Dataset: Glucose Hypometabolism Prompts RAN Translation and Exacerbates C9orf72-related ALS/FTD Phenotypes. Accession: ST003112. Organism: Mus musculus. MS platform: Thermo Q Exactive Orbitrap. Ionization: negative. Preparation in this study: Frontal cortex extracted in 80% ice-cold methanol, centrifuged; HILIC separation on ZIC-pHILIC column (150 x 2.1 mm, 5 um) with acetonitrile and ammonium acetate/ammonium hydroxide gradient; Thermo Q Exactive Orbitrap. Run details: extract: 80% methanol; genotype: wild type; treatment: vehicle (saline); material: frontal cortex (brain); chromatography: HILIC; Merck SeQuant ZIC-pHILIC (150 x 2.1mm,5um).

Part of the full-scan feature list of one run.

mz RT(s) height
156.001 611 2.0e5
205.071 611 1.6e5
163.025 611 1.0e5
307.067 611 9.3e4
306.076 611 7.4e4
145.302 611 7.1e4
293.997 611 6.4e4
118.918 611 6.4e4
171.139 611 4.8e4
125.035 612 2.8e5
102.052 612 1.1e5
144.823 612 9.1e4
335.095 612 7.9e4
128.007 612 6.8e4
875.594 612 6.8e4
214.048 612 5.4e4
109.041 613 2.9e5
84.045 613 2.7e5
136.991 613 1.3e5
101.072 613 1.0e5
181.038 613 9.2e4
135.045 613 7.4e4
93.972 614 2.3e4
999.108 615 1.3e5
106.981 615 1.1e5
273.000 615 1.0e5
286.978 615 1.0e5
403.555 616 2.8e5
253.013 616 9.3e4
937.600 616 9.0e4
125.900 616 8.5e4
83.025 618 7.2e4
376.032 618 6.4e4
396.018 618 6.0e4
812.586 618 3.4e4
81.953 618 2.4e4
151.061 619 8.1e4
221.984 619 6.6e4
152.035 619 6.1e4
102.028 619 6.1e4
166.044 619 5.0e4
808.118 619 4.8e4
255.233 620 1.6e5
936.602 620 7.4e4
300.019 620 5.4e4
415.102 621 2.4e5
317.038 621 1.9e5
123.020 621 1.4e5
156.005 621 8.5e4
164.000 621 7.9e4
89.021 621 6.1e4
269.014 621 5.1e4
125.966 621 3.8e4
167.035 621 3.5e4
123.982 621 2.9e4
697.094 622 1.4e5
290.088 622 7.2e4
334.045 622 6.0e4
149.945 622 4.6e4
346.991 622 3.2e4
364.092 623 9.8e4
254.033 623 9.5e4
318.030 623 8.5e4
141.019 623 6.4e4
168.043 623 6.2e4
401.946 623 5.1e4
128.046 623 4.0e4
138.031 623 2.7e4
199.001 625 6.6e4
173.082 625 6.1e4
170.046 625 5.6e4
490.049 625 5.2e4
305.081 625 4.8e4
164.035 625 4.3e4
141.056 625 2.4e4
156.030 626 1.1e5
207.030 626 5.6e4
412.072 626 3.7e4
166.029 626 3.5e4
135.050 626 3.2e4
152.071 626 2.9e4
248.059 626 2.7e4
134.025 626 2.4e4
166.975 626 2.4e4
320.081 626 2.3e4
180.066 626 2.1e4
500.125 627 6.0e4
318.039 627 5.3e4
141.030 627 4.2e4
215.056 627 3.9e4
140.986 627 3.6e4
119.039 627 2.7e4
220.082 627 1.9e4
314.019 628 2.5e5
263.070 628 1.2e5
264.109 628 7.5e4
498.109 628 3.5e4
263.041 628 2.8e4
388.085 628 2.5e4
245.114 628 2.5e4
207.044 628 2.3e4
150.056 628 2.0e4
315.050 630 1.2e5
157.050 630 7.4e4
116.046 630 5.4e4
281.015 630 5.3e4
95.025 630 5.3e4
912.131 630 5.1e4
115.076 630 3.9e4
157.062 630 3.8e4
140.046 630 3.3e4
418.000 630 3.3e4
213.049 630 2.8e4
169.062 630 2.8e4
373.971 630 2.6e4
172.061 630 2.2e4
166.018 630 1.8e4
299.969 631 2.0e5
787.116 631 2.0e5
298.971 631 1.9e5
194.906 631 1.3e5
378.097 631 7.1e4
143.046 631 5.9e4
73.570 631 5.7e4
431.091 631 4.6e4
122.976 631 3.3e4
256.061 631 3.2e4
129.032 631 3.1e4
73.569 631 2.8e4
92.975 631 2.5e4
122.033 631 2.4e4
170.082 631 2.0e4
113.036 632 2.7e5
375.950 632 2.4e5
323.073 632 2.0e5
319.027 632 1.7e5
305.062 632 1.2e5
140.072 632 9.6e4
253.031 632 8.1e4
187.061 632 6.7e4
234.033 632 6.5e4
218.030 632 4.0e4
809.098 632 3.6e4
248.041 632 3.5e4
589.093 632 3.4e4
336.105 632 3.3e4
128.072 632 2.9e4
201.052 632 2.8e4
327.057 632 2.6e4
744.104 632 2.5e4
132.043 632 2.0e4
235.953 633 2.5e5
256.049 633 1.5e5
305.011 633 1.2e5
184.061 633 9.6e4
88.988 633 8.1e4
144.006 633 6.5e4
214.036 633 4.8e4
523.154 633 4.3e4
466.123 633 4.3e4
161.057 633 4.2e4
236.953 633 4.1e4
356.113 633 4.0e4
189.077 633 3.9e4
229.071 633 2.8e4
379.015 633 2.6e4
160.061 633 2.5e4
191.039 633 1.8e4
877.158 634 5.4e4
121.039 634 5.4e4
174.992 634 4.6e4
201.077 634 3.4e4
382.034 634 3.4e4
168.030 634 2.7e4
191.010 634 2.7e4
126.056 634 2.6e4
100.985 634 2.3e4
119.069 634 2.2e4
226.096 634 2.2e4
232.979 636 1.7e5
179.056 636 1.7e5
440.155 636 1.6e5
231.098 636 1.5e5
133.014 636 8.3e4
237.124 636 7.1e4
173.957 636 5.7e4
154.947 636 5.3e4
166.054 636 4.6e4
215.046 636 4.6e4
405.091 636 4.2e4
127.897 636 3.8e4
321.046 636 3.8e4
119.039 636 3.1e4
207.014 636 2.8e4
429.151 636 2.6e4
402.060 636 2.5e4
202.072 636 2.0e4
206.030 637 2.4e5
99.006 637 2.1e5
296.052 637 1.8e5
